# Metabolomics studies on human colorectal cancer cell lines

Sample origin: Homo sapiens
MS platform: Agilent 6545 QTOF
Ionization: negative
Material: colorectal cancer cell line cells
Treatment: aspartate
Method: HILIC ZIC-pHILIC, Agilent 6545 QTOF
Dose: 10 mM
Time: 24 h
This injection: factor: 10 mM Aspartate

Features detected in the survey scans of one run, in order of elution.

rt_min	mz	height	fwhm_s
3.71	419.077	1.9e3	13
3.72	594.986	3.4e3	5
3.72	323.116	2.7e3	27
3.72	244.155	2.6e3	20
3.72	94.005	2.0e3	10
3.72	365.161	1.9e3	5
3.73	597.303	3.2e3	38
3.73	353.071	3.0e3	16
3.73	562.898	2.7e3	5
3.73	270.139	2.3e3	26
3.74	251.165	2.4e3	11
3.74	871.622	2.1e3	14
3.75	89.025	2.6e3	44
3.75	171.139	2.3e3	21
3.75	307.163	2.3e3	39
3.75	373.220	2.2e3	20
3.76	694.957	5.5e3	110
3.76	688.520	3.3e3	14
3.76	314.196	2.5e3	29
3.76	281.171	2.0e3	7
3.77	495.271	2.4e3	20
3.78	329.190	2.3e3	8
3.78	860.601	2.1e3	9
3.80	834.562	5.2e3	3
3.80	494.994	4.5e3	10
3.80	522.282	2.3e3	30
3.80	850.589	2.2e3	12
3.80	671.494	2.0e3	16
3.81	844.945	4.3e3	93
3.81	616.469	3.1e3	57
3.81	270.207	2.9e3	18
3.81	217.144	2.2e3	13
3.82	744.952	4.8e3	108
3.82	253.144	4.4e3	35
3.82	889.610	3.3e3	4
3.82	331.001	3.0e3	12
3.82	353.200	2.4e3	4
3.82	810.525	2.3e3	45
3.83	157.123	7.2e3	19
3.83	253.163	2.3e3	14
3.83	1044.931	2.1e3	76
3.83	477.341	2.1e3	34
3.84	833.548	5.8e3	9
3.84	326.189	5.2e3	20
3.84	157.139	3.8e3	18
3.84	845.610	2.3e3	5
3.84	739.509	2.0e3	38
3.85	599.317	2.9e3	46
3.86	209.111	3.6e3	14
3.87	193.087	2.3e3	7
3.89	524.298	2.6e3	41
3.89	273.133	2.2e3	24
3.90	209.094	5.9e3	16
3.90	295.002	2.5e3	26
3.90	287.149	1.9e3	9
3.91	644.959	5.5e3	111
3.91	66.020	2.6e3	70
3.91	699.548	2.6e3	5
3.92	313.188	3.7e3	17
3.92	250.976	2.7e3	7
3.92	739.503	2.3e3	7
3.92	203.146	2.0e3	12
3.93	299.152	2.1e3	9
3.93	243.122	2.1e3	9
3.94	359.205	2.7e3	39
3.95	444.996	4.8e3	20
3.95	203.129	3.5e3	33
3.95	730.540	2.4e3	34
3.95	845.609	2.3e3	5
3.96	271.140	2.4e3	8
3.96	327.252	2.0e3	7
3.98	834.612	4.2e3	20
3.98	345.190	3.9e3	30
3.98	644.987	2.9e3	6
3.98	437.258	2.7e3	21
3.98	227.092	2.4e3	11
3.98	251.165	2.3e3	6
3.99	313.166	8.5e3	29
3.99	272.186	5.5e3	18
3.99	272.205	3.0e3	20
4.00	173.118	4.0e3	17
4.00	256.191	2.5e3	25
4.00	94.005	2.4e3	18
4.00	173.134	1.9e3	23
4.01	250.979	2.9e3	22
4.02	240.160	2.9e3	38
4.02	245.139	2.6e3	43
4.03	418.099	3.9e3	8
4.03	199.097	2.9e3	37
4.03	479.297	2.9e3	36
4.04	480.308	3.6e3	43
4.04	188.035	2.4e3	9
4.04	554.309	2.0e3	37
4.05	211.115	3.8e3	23
4.05	171.102	2.8e3	37
4.07	584.356	3.2e3	48
4.07	557.328	2.0e3	37
4.08	582.341	5.5e3	45
4.08	494.993	4.4e3	7
4.08	352.075	2.0e3	11
4.09	380.999	2.0e3	11
4.10	556.325	5.7e3	39
4.10	478.318	4.2e3	41
4.10	473.424	2.3e3	6
4.11	265.147	5.0e3	18
4.11	155.071	1.9e3	9
4.12	111.004	2.9e3	5
4.12	265.168	2.8e3	6
4.13	471.941	2.0e3	21
4.14	450.262	2.2e3	30
4.14	111.012	2.2e3	5
4.16	99.045	2.8e3	68
4.17	478.293	7.6e3	36
4.17	250.979	2.5e3	7
4.18	325.202	5.7e3	7
4.18	556.351	2.8e3	11
4.18	295.003	2.3e3	9
4.19	583.343	2.3e3	47
4.21	331.175	3.4e3	37
4.21	462.299	3.0e3	39
4.21	331.001	2.7e3	7
4.22	262.989	2.1e3	17
4.23	262.144	2.1e3	65
4.23	111.002	1.9e3	5
4.25	452.278	3.0e3	30
4.26	444.996	4.8e3	13
4.26	436.283	4.0e3	39
4.26	331.198	2.0e3	22
4.27	311.188	6.3e3	6
4.27	313.188	2.7e3	15
4.27	323.170	2.5e3	5
4.27	201.113	2.2e3	32
4.27	359.198	2.1e3	21
4.27	473.424	2.0e3	3
4.28	239.158	6.8e3	79
4.28	314.194	2.1e3	14
4.28	435.107	2.0e3	6
4.29	418.099	4.0e3	6
4.29	644.988	3.0e3	7
4.29	434.098	2.0e3	35
4.30	359.170	3.5e3	22
4.30	121.031	2.1e3	17
4.30	347.171	2.0e3	16
4.30	431.227	2.0e3	9
4.31	834.594	3.1e3	5
4.31	343.169	2.2e3	3
4.31	98.956	2.1e3	12
4.34	197.082	2.3e3	14
4.34	329.192	2.0e3	6
4.35	228.178	9.4e3	14
4.35	221.171	2.0e3	11
4.37	603.960	5.9e3	718
4.37	225.089	3.9e3	18
4.37	240.119	3.2e3	3
4.37	138.020	3.1e3	32
4.37	279.180	2.5e3	18
4.37	185.081	2.3e3	26
4.37	113.060	2.2e3	44
4.38	344.999	4.3e3	105
4.38	236.192	3.2e3	13
4.38	225.110	2.9e3	22
4.38	213.113	2.3e3	16
4.39	299.197	3.3e3	8
4.39	241.107	2.7e3	32
4.39	874.613	2.4e3	21
4.40	594.962	6.8e3	109
4.40	240.100	6.7e3	12
4.40	360.239	6.2e3	12
4.40	339.224	3.0e3	9
4.40	715.559	2.3e3	16
4.40	108.020	2.3e3	53
4.42	317.160	5.3e3	16
4.42	231.004	5.1e3	24
4.42	317.182	4.3e3	11
4.42	360.261	3.3e3	10
4.42	343.169	3.2e3	11
4.42	244.175	2.4e3	12
4.42	315.201	2.1e3	5
4.43	716.551	7.8e3	7
4.43	894.942	3.5e3	110
4.43	380.999	2.3e3	21
4.43	307.166	2.1e3	11
4.44	311.188	4.8e3	5
4.44	258.170	4.0e3	30
4.44	938.004	3.3e3	734
4.44	834.607	2.6e3	11
4.45	155.071	3.9e3	18
4.45	315.181	3.4e3	13
4.45	357.931	2.1e3	30
4.45	401.170	2.0e3	9
4.47	435.106	2.7e3	14
4.48	223.170	6.0e3	95
4.48	544.991	4.0e3	10
4.49	394.998	4.6e3	31
4.49	444.996	4.2e3	7
4.49	247.458	3.1e3	8
4.49	149.995	2.0e3	37
4.51	244.154	4.6e3	14
4.51	189.130	4.3e3	6
4.51	1030.352	4.1e3	8
